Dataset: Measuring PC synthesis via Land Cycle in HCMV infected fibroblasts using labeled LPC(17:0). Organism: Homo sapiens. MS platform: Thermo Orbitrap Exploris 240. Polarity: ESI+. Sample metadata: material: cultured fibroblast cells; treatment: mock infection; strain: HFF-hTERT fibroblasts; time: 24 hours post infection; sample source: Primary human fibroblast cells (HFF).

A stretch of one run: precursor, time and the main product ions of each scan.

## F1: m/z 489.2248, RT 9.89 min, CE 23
{67.0186, 1.4%}
{67.9492, 1.3%}
{196.9679, 1.3%}
{202.0657, 2.6%}
{377.1879, 1.8%}
{400.9853, 2.4%}
{418.9916, 1.6%}
{433.2505, 4.8%}
{460.7490, 1.5%}
{489.2253, 100.0%}

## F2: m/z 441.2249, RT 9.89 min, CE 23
{122.9107, 0.7%}
{130.1615, 0.7%}
{214.7829, 0.8%}
{310.0443, 0.8%}
{441.2245, 100.0%}

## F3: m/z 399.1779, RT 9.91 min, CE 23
{57.0698, 0.7%}
{116.1071, 1.4%}
{134.1176, 2.0%}
{202.0658, 0.8%}
{216.8855, 0.5%}
{380.3523, 0.7%}
{381.3562, 0.8%}
{399.1776, 100.0%}

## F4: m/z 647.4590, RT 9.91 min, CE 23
{441.2918, 1.0%}
{647.4588, 100.0%}

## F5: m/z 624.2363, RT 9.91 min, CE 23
{69.9998, 47.2%}
{88.9780, 55.8%}
{100.0515, 54.2%}
{202.0657, 98.0%}
{221.0846, 82.5%}
{295.1033, 100.0%}

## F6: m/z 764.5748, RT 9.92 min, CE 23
{85.1012, 4.1%}
{102.1277, 100.0%}
{184.0735, 5.3%}
{579.5330, 4.5%}
{607.3909, 13.1%}
{663.4528, 19.0%}

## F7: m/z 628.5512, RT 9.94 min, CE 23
{95.0599, 20.5%}
{352.9903, 21.9%}
{373.0921, 22.2%}
{537.3879, 23.3%}
{610.5899, 100.0%}

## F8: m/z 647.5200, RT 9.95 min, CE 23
{441.2910, 100.0%}

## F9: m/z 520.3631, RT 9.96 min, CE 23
{186.8829, 50.4%}
{201.0895, 49.3%}
{202.0657, 100.0%}

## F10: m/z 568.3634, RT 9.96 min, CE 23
{100.0609, 95.4%}
{102.9378, 99.0%}
{130.1389, 100.0%}
{144.1469, 90.3%}
{224.8479, 99.0%}
{246.9500, 88.5%}

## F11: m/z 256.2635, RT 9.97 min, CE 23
{256.2632, 100.0%}

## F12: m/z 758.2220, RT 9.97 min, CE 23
{184.0733, 100.0%}
{281.0509, 18.9%}
{299.0617, 50.9%}
{300.0635, 27.9%}
{355.0687, 16.6%}
{356.0711, 22.4%}
{416.0380, 20.4%}
{429.0888, 21.4%}
{430.0900, 22.6%}
{504.1082, 26.8%}

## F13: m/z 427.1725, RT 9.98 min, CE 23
{57.0699, 2.7%}
{59.9160, 2.6%}
{88.8812, 2.7%}
{135.1385, 2.9%}
{202.0656, 5.0%}
{427.1726, 100.0%}

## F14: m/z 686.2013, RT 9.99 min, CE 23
{239.0948, 18.6%}
{355.0698, 35.8%}
{356.0720, 17.5%}
{357.0672, 45.5%}
{359.0290, 27.9%}
{361.0261, 34.2%}
{429.0877, 41.3%}
{430.0892, 39.2%}
{431.0867, 100.0%}
{686.2037, 17.8%}

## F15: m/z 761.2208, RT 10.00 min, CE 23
{184.0733, 100.0%}
{185.0771, 4.9%}

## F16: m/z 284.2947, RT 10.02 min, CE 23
{284.2946, 100.0%}

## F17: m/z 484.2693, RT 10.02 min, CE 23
{89.0598, 11.9%}
{107.9669, 8.6%}
{133.0856, 14.3%}
{135.1785, 8.1%}
{148.1583, 7.7%}
{212.8126, 8.2%}
{399.1769, 19.7%}
{420.4469, 8.7%}
{467.3589, 20.9%}
{484.2750, 100.0%}

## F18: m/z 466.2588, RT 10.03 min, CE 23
{88.0003, 41.3%}
{202.0657, 100.0%}
{211.9297, 40.2%}
{221.8134, 52.4%}
{306.8434, 42.0%}

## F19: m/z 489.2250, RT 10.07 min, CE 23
{105.1176, 1.5%}
{107.9903, 1.6%}
{131.8725, 1.2%}
{433.2497, 2.3%}
{489.2254, 100.0%}

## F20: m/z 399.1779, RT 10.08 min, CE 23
{116.1067, 1.2%}
{134.1174, 1.6%}
{380.3514, 1.1%}
{381.3560, 0.9%}
{399.1775, 100.0%}

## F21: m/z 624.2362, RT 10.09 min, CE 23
{66.0522, 80.0%}
{180.0120, 90.2%}
{190.8056, 83.7%}
{225.9482, 92.9%}
{312.3014, 81.0%}
{576.6989, 100.0%}

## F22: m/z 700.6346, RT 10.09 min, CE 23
{103.0671, 100.0%}
{152.9860, 87.8%}
{171.8874, 97.9%}
{222.0498, 98.6%}
{355.3592, 99.7%}

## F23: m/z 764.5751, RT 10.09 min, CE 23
{102.1276, 100.0%}
{146.0327, 4.4%}
{184.0731, 4.7%}
{192.8792, 4.8%}
{213.9710, 4.8%}
{551.3302, 5.3%}
{579.5267, 7.4%}
{607.3914, 12.6%}
{663.4536, 22.7%}
{724.4234, 4.4%}

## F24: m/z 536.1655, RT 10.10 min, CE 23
{192.9477, 24.0%}
{213.9241, 23.6%}
{243.2332, 29.7%}
{281.0529, 40.8%}
{298.1080, 25.1%}
{299.0617, 100.0%}
{355.8228, 24.3%}
{415.0359, 54.8%}
{495.3938, 25.1%}
{503.1065, 45.0%}

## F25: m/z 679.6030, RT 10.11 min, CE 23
{79.9189, 1.5%}
{114.0971, 1.5%}
{202.0658, 2.3%}
{233.1899, 1.4%}
{397.3448, 1.8%}
{423.3604, 1.9%}
{590.6693, 1.8%}
{679.6018, 100.0%}

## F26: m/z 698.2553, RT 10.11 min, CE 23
{102.1277, 60.8%}
{239.0945, 25.0%}
{295.1025, 30.0%}
{369.1217, 28.7%}
{397.3314, 50.7%}
{425.3622, 15.9%}
{453.3928, 21.8%}
{481.4245, 32.5%}
{509.4552, 100.0%}
{537.4862, 72.8%}

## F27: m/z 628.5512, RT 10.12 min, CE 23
{88.1120, 82.5%}
{105.0697, 83.2%}
{105.8637, 77.9%}
{181.2186, 100.0%}
{187.8584, 75.0%}
{212.0185, 65.8%}
{613.7588, 72.9%}

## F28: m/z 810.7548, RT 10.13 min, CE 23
{102.1277, 100.0%}
{139.1573, 5.2%}
{181.8559, 4.4%}
{184.0733, 46.4%}
{207.9988, 15.1%}
{404.2661, 4.4%}
{451.7815, 4.9%}
{627.5321, 6.9%}
{680.3721, 4.7%}
{751.5239, 11.8%}

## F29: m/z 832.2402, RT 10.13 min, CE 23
{102.1278, 13.7%}
{184.0732, 85.4%}
{202.0889, 13.1%}
{221.0846, 20.8%}
{239.0952, 23.3%}
{299.0625, 26.8%}
{355.0697, 100.0%}
{429.0892, 18.8%}
{503.1022, 15.5%}
{745.4777, 19.6%}

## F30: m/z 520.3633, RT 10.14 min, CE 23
{119.8719, 85.0%}
{144.1221, 79.8%}
{155.9367, 100.0%}
{215.2578, 92.2%}
{252.0052, 87.4%}
{299.0616, 88.7%}
{457.8884, 90.6%}

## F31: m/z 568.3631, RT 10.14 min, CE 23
{73.0838, 89.8%}
{103.8978, 98.0%}
{132.8501, 98.7%}
{203.0583, 97.6%}
{231.0387, 100.0%}
{397.1195, 87.9%}
{528.3695, 90.4%}

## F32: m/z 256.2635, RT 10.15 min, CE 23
{256.2632, 100.0%}

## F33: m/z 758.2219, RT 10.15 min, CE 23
{184.0732, 73.0%}
{221.0849, 15.1%}
{239.0954, 19.2%}
{281.0507, 40.1%}
{299.0616, 100.0%}
{355.0697, 39.6%}
{359.0281, 36.6%}
{415.0360, 46.6%}
{429.0886, 66.9%}
{503.1065, 51.4%}

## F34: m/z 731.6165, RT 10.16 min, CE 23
{153.9427, 0.8%}
{169.8335, 0.8%}
{184.0733, 9.0%}
{186.0510, 0.9%}
{202.0658, 1.4%}
{687.7511, 0.9%}
{731.6155, 100.0%}

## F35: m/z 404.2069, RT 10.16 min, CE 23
{141.1781, 97.1%}
{254.0568, 100.0%}
{254.1875, 89.3%}
{396.0417, 94.9%}

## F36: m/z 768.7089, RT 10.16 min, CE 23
{88.1123, 61.5%}
{102.1278, 61.7%}
{115.8955, 40.9%}
{184.0732, 100.0%}
{276.0033, 44.0%}
{391.1914, 51.2%}
{548.9589, 43.7%}
{627.5240, 43.3%}
{682.1191, 42.1%}
{759.6913, 52.1%}

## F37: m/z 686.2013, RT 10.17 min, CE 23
{239.0951, 15.8%}
{355.0703, 36.9%}
{356.0705, 18.9%}
{357.0683, 29.8%}
{359.0285, 19.9%}
{361.0269, 27.8%}
{429.0883, 50.5%}
{430.0901, 48.1%}
{431.0867, 100.0%}
{686.2009, 13.7%}

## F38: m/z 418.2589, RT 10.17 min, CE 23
{69.0234, 98.0%}
{73.9692, 97.1%}
{82.8957, 98.6%}
{96.9929, 95.7%}
{313.9812, 93.9%}
{341.1894, 100.0%}

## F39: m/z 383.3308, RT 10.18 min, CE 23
{108.0037, 1.3%}
{136.1333, 1.3%}
{214.8357, 1.5%}
{247.9359, 1.4%}
{256.3057, 1.4%}
{281.9683, 1.3%}
{295.6869, 1.3%}
{355.9652, 1.7%}
{383.3306, 100.0%}

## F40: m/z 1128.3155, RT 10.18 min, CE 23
{221.0846, 45.2%}
{239.0952, 29.8%}
{281.0512, 27.2%}
{299.0614, 57.5%}
{355.0694, 100.0%}
{356.0699, 47.0%}
{359.0293, 24.4%}
{415.0377, 20.0%}
{429.0885, 69.5%}
{430.0894, 40.4%}

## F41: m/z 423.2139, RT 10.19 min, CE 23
{89.0595, 2.0%}
{159.0596, 1.4%}
{167.7953, 1.5%}
{175.1381, 1.6%}
{333.3783, 1.6%}
{350.1276, 1.8%}
{423.2142, 100.0%}

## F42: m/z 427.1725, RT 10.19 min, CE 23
{81.1040, 3.3%}
{82.9793, 3.2%}
{155.1431, 3.4%}
{175.2217, 3.1%}
{204.2053, 3.4%}
{206.1136, 3.0%}
{234.8247, 3.6%}
{281.2306, 3.0%}
{289.2263, 3.5%}
{427.1727, 100.0%}

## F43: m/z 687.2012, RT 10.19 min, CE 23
{202.0891, 32.8%}
{338.3424, 30.8%}
{356.0700, 33.7%}
{357.0668, 25.5%}
{361.0257, 33.2%}
{362.0266, 23.7%}
{429.0873, 21.2%}
{430.0896, 54.2%}
{431.0860, 87.1%}
{432.0883, 100.0%}

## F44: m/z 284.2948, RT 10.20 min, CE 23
{284.2946, 100.0%}

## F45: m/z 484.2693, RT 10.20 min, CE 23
{70.9649, 6.9%}
{133.0858, 8.0%}
{187.1037, 6.3%}
{399.1770, 14.8%}
{467.3575, 8.7%}
{484.2745, 100.0%}

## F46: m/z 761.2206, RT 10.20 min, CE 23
{184.0732, 100.0%}
{185.0770, 4.5%}

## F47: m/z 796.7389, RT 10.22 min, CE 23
{88.1122, 100.0%}
{102.1281, 63.9%}
{112.9230, 34.8%}
{114.8916, 31.5%}
{152.0568, 31.8%}
{184.0738, 95.5%}
{380.1747, 31.2%}
{454.0590, 37.2%}
{657.1694, 31.9%}

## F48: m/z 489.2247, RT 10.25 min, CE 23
{120.9597, 1.4%}
{179.1361, 1.4%}
{271.1280, 1.2%}
{329.2396, 1.3%}
{345.3212, 1.3%}
{377.1868, 2.5%}
{400.9862, 1.5%}
{433.2525, 3.0%}
{450.5252, 1.4%}
{489.2251, 100.0%}

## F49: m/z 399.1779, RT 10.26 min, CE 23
{116.1068, 1.6%}
{134.1175, 1.9%}
{380.3512, 1.0%}
{381.3569, 1.1%}
{399.1776, 100.0%}

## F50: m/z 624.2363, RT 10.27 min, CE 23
{145.9774, 73.0%}
{239.0954, 81.7%}
{257.2934, 87.2%}
{369.1225, 100.0%}

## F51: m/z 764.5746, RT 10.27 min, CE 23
{85.1012, 4.7%}
{102.1276, 100.0%}
{109.8711, 5.0%}
{449.7359, 4.6%}
{603.5274, 4.8%}
{607.3913, 9.4%}
{623.3915, 4.4%}
{623.4943, 4.3%}
{663.4536, 22.2%}
{710.9755, 4.3%}

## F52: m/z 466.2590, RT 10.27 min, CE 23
{57.9441, 43.0%}
{62.8944, 43.6%}
{117.0415, 54.5%}
{129.8772, 43.2%}
{135.1007, 49.0%}
{145.9394, 48.5%}
{160.1417, 41.9%}
{202.0891, 100.0%}
{203.9739, 52.6%}

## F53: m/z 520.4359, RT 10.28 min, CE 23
{58.2031, 87.5%}
{71.3156, 100.0%}
{81.1519, 92.9%}
{92.6031, 82.3%}
{152.5516, 90.9%}
{154.6116, 99.9%}
{169.7395, 87.3%}
{177.2897, 89.1%}
{256.2271, 90.6%}
{299.7334, 98.0%}

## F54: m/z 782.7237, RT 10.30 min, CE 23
{102.1277, 100.0%}
{146.9823, 10.3%}
{184.0734, 49.3%}
{194.8411, 10.2%}
{200.2547, 8.7%}
{202.0891, 19.0%}
{306.1098, 10.3%}
{599.4995, 22.8%}
{723.4938, 45.2%}
{764.7468, 14.3%}

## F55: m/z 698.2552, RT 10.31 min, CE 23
{102.1276, 100.0%}
{239.0950, 37.9%}
{295.1034, 74.6%}
{369.1226, 47.6%}
{397.3320, 71.6%}
{425.3638, 43.3%}
{453.3952, 30.6%}
{481.4254, 44.0%}
{509.4571, 84.5%}
{537.4881, 92.3%}

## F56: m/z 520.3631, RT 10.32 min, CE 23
{71.9686, 69.8%}
{125.1447, 62.6%}
{135.0659, 66.7%}
{155.1127, 72.3%}
{213.1046, 70.6%}
{416.0388, 100.0%}

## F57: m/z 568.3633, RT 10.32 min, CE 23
{60.9505, 82.8%}
{220.0185, 79.1%}
{424.8140, 80.1%}
{453.2193, 80.9%}
{481.0890, 82.6%}
{483.2681, 100.0%}

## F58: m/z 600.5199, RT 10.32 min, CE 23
{97.0210, 88.1%}
{101.0256, 81.2%}
{237.7672, 96.9%}
{389.2146, 88.9%}
{446.4272, 100.0%}
{544.3203, 93.6%}

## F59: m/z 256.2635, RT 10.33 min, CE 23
{256.2632, 100.0%}

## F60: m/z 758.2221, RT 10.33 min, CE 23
{149.0450, 12.0%}
{184.0733, 68.7%}
{239.0950, 16.8%}
{281.0508, 34.5%}
{299.0616, 100.0%}
{355.0699, 45.3%}
{359.0287, 35.2%}
{415.0365, 46.2%}
{429.0887, 55.9%}
{503.1070, 52.0%}

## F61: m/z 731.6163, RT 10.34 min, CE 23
{143.8576, 0.6%}
{184.0734, 4.7%}
{202.0658, 0.9%}
{221.7892, 0.5%}
{731.6156, 100.0%}

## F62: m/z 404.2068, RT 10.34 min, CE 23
{93.0012, 95.8%}
{149.0596, 100.0%}
{152.8565, 85.8%}
{404.2065, 94.1%}

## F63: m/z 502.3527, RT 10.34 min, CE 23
{88.9104, 53.2%}
{214.7506, 50.0%}
{269.7563, 60.6%}
{281.0518, 65.8%}
{299.0622, 100.0%}
{415.0365, 92.1%}

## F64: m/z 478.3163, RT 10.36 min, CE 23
{80.9993, 85.7%}
{82.1102, 100.0%}
{96.0588, 73.2%}
{247.2153, 82.0%}
{403.3145, 99.6%}
{446.0240, 90.4%}

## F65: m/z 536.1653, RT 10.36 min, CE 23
{69.9537, 17.3%}
{74.0919, 17.6%}
{203.8841, 20.3%}
{245.2047, 16.7%}
{278.9438, 19.7%}
{281.0511, 26.1%}
{283.1517, 18.8%}
{293.8337, 16.8%}
{299.0617, 100.0%}
{415.0368, 22.1%}

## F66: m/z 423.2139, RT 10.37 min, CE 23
{232.2773, 1.5%}
{274.1369, 1.6%}
{420.3485, 1.7%}
{423.2138, 100.0%}

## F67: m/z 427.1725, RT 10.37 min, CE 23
{104.0969, 2.4%}
{129.9335, 2.7%}
{227.8174, 2.7%}
{251.1366, 3.1%}
{288.7378, 2.7%}
{360.3612, 2.8%}
{427.1725, 100.0%}

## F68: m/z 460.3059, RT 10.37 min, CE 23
{54.0400, 100.0%}
{71.8839, 93.8%}
{124.0467, 83.6%}
{148.0566, 94.7%}
{170.0212, 81.5%}
{337.9796, 96.2%}
{396.1803, 80.6%}
{440.2678, 83.2%}

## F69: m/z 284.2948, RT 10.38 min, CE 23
{284.2946, 100.0%}

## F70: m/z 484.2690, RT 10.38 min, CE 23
{51.9845, 8.1%}
{89.0598, 10.6%}
{133.0862, 9.9%}
{162.9773, 9.2%}
{232.2728, 8.3%}
{320.9004, 9.0%}
{374.0949, 10.2%}
{399.1772, 14.5%}
{467.3601, 18.3%}
{484.2748, 100.0%}

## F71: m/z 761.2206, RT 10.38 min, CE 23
{184.0733, 100.0%}
{185.0766, 5.4%}
{299.0628, 4.6%}

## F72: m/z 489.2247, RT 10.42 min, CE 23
{81.1167, 1.3%}
{96.1278, 1.2%}
{202.0891, 2.4%}
{205.1742, 1.6%}
{347.8913, 1.5%}
{377.1870, 2.0%}
{400.9869, 1.7%}
{433.2501, 2.8%}
{489.2256, 100.0%}

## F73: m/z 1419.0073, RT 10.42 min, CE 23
{172.0396, 10.1%}
{223.0782, 9.0%}
{283.7841, 9.0%}
{547.4716, 12.6%}
{575.5037, 100.0%}
{576.5076, 15.9%}
{601.5190, 12.0%}
{603.5339, 12.1%}
{800.0957, 9.5%}
{876.0632, 9.9%}

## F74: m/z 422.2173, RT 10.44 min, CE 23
{59.6491, 95.6%}
{68.6724, 100.0%}
{87.1012, 84.2%}
{93.0282, 98.7%}
{142.3200, 89.0%}
{154.4278, 88.7%}
{205.8314, 88.9%}
{273.5265, 83.0%}

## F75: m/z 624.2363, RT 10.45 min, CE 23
{71.9734, 62.6%}
{109.0299, 47.8%}
{136.9199, 59.3%}
{154.9587, 58.1%}
{202.0658, 100.0%}
{295.1036, 90.5%}
{369.1221, 66.5%}

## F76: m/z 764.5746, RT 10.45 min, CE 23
{85.1013, 4.9%}
{102.1277, 100.0%}
{158.1542, 4.3%}
{184.0744, 5.4%}
{363.8858, 4.4%}
{551.3317, 4.4%}
{607.3905, 9.9%}
{663.4545, 21.2%}

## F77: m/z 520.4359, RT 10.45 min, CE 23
{58.9028, 62.2%}
{115.0233, 47.8%}
{202.0657, 100.0%}
{351.3596, 54.3%}
{377.8745, 54.1%}

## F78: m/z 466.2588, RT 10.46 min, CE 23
{53.9115, 91.6%}
{158.9982, 100.0%}

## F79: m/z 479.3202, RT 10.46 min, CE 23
{57.0699, 80.8%}
{71.0854, 53.7%}
{83.0854, 38.2%}
{85.1011, 100.0%}
{97.1012, 91.9%}
{111.1169, 67.5%}
{169.1052, 35.5%}
{242.2122, 41.3%}
{375.2172, 39.2%}

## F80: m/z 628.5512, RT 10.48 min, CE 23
{69.0444, 74.4%}
{90.9546, 74.2%}
{116.0234, 90.5%}
{155.0029, 75.3%}
{182.0792, 78.2%}
{387.4603, 100.0%}
{449.3932, 85.4%}

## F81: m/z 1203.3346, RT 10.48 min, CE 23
{221.0846, 66.4%}
{239.0958, 61.1%}
{299.0618, 79.7%}
{355.0701, 100.0%}
{356.0722, 40.0%}
{357.0696, 30.2%}
{359.0289, 42.7%}
{429.0883, 71.9%}
{430.0898, 37.8%}
{431.0883, 36.5%}

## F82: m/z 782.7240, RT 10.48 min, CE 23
{102.1277, 100.0%}
{184.0733, 70.8%}
{188.8262, 14.7%}
{264.0100, 14.0%}
{362.4213, 14.1%}
{363.8151, 13.0%}
{599.5024, 36.6%}
{710.1896, 15.3%}
{723.4938, 55.8%}
{737.6596, 13.6%}

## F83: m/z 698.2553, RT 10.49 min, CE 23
{102.1278, 100.0%}
{221.0849, 26.7%}
{239.0946, 28.9%}
{295.1025, 44.0%}
{369.1226, 28.7%}
{397.3319, 44.1%}
{453.3927, 35.9%}
{481.4272, 34.8%}
{509.4569, 79.8%}
{537.4884, 57.3%}

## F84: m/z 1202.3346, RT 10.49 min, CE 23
{221.0843, 30.0%}
{225.0434, 18.1%}
{239.0953, 20.9%}
{281.0516, 18.5%}
{295.1038, 19.6%}
{299.0615, 52.7%}
{355.0702, 100.0%}
{359.0292, 28.3%}
{429.0887, 59.3%}
{503.1069, 17.4%}

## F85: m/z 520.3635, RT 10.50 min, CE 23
{67.0476, 89.0%}
{69.0237, 100.0%}
{70.8985, 84.1%}
{74.0808, 81.5%}
{133.1727, 94.7%}
{137.0812, 81.1%}
{159.1376, 87.7%}
{172.1576, 97.0%}

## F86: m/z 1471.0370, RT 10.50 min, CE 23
{236.0026, 14.4%}
{575.5028, 84.5%}
{576.5079, 16.6%}
{599.5037, 25.2%}
{601.5195, 100.0%}
{603.5367, 32.2%}
{605.8070, 16.6%}
{627.5342, 68.6%}
{997.9218, 15.0%}
{1319.1558, 14.6%}

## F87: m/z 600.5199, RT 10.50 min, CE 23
{119.0752, 65.0%}
{206.2329, 64.6%}
{241.0780, 66.2%}
{415.2535, 100.0%}
{551.6949, 65.9%}

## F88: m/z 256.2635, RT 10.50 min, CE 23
{256.2632, 100.0%}

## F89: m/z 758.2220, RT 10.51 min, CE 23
{184.0733, 74.9%}
{221.0847, 16.4%}
{239.0948, 23.0%}
{281.0509, 36.1%}
{299.0618, 100.0%}
{355.0701, 40.9%}
{359.0287, 28.5%}
{415.0367, 37.4%}
{429.0889, 63.4%}
{503.1077, 60.7%}

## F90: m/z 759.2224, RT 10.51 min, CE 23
{184.0733, 100.0%}
{281.0516, 21.1%}
{299.0617, 67.8%}
{300.0628, 40.9%}
{356.0716, 20.0%}
{359.0293, 25.9%}
{429.0881, 27.6%}
{430.0897, 37.5%}
{503.1085, 20.5%}
{504.1085, 32.1%}

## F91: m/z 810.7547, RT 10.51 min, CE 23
{102.1277, 100.0%}
{178.1747, 9.7%}
{184.0736, 56.1%}
{202.0890, 15.5%}
{207.9985, 33.3%}
{469.5721, 9.9%}
{574.4619, 10.1%}
{627.5286, 12.8%}
{751.5240, 20.5%}
{779.9921, 10.6%}

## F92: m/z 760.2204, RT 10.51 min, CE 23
{184.0732, 100.0%}
{299.0612, 14.2%}
{300.0612, 6.8%}
{301.0588, 8.4%}
{355.0714, 5.2%}
{417.0350, 5.8%}
{431.0870, 6.3%}
{505.1074, 6.1%}

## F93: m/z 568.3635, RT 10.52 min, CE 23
{101.8796, 58.5%}
{177.1573, 59.8%}
{179.2102, 74.9%}
{179.8265, 64.5%}
{208.1608, 75.3%}
{349.7520, 79.0%}
{483.2717, 100.0%}
{528.5609, 70.1%}

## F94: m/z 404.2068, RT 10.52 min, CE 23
{64.9499, 91.4%}
{71.8783, 80.6%}
{106.9051, 77.8%}
{237.1136, 100.0%}
{302.0480, 84.2%}
{325.8367, 84.9%}
{374.8758, 88.3%}

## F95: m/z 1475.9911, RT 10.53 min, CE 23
{274.9686, 59.7%}
{575.5035, 25.9%}
{601.5176, 37.4%}
{627.5361, 32.5%}
{849.4714, 26.4%}
{873.4632, 33.0%}
{875.4838, 48.2%}
{877.4969, 30.1%}
{901.4989, 36.3%}
{1475.9865, 100.0%}

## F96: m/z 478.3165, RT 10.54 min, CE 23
{73.1020, 85.3%}
{115.0505, 95.4%}
{241.0002, 97.6%}
{336.2616, 79.9%}
{439.0500, 100.0%}
{462.0113, 84.7%}

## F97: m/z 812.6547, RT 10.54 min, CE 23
{102.1278, 12.6%}
{109.0126, 5.7%}
{120.9661, 6.1%}
{184.0731, 42.9%}
{207.9982, 100.0%}
{228.9405, 6.1%}
{557.7601, 4.8%}
{605.5497, 20.4%}
{627.5320, 26.0%}
{725.5095, 13.2%}

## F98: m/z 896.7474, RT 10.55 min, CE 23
{102.1276, 100.0%}
{184.0734, 7.3%}
{207.9984, 13.3%}
{280.7968, 5.9%}
{352.6649, 6.7%}
{485.6893, 6.5%}
{494.4423, 5.7%}
{730.2508, 5.9%}
{896.7400, 17.4%}

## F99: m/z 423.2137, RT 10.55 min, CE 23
{88.1025, 1.6%}
{89.0598, 2.6%}
{195.9059, 1.6%}
{423.2139, 100.0%}

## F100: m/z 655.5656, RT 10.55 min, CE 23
{93.8629, 16.5%}
{255.2112, 100.0%}
{256.2143, 51.8%}
{331.4009, 18.4%}
{512.4525, 32.8%}
{627.4402, 18.0%}
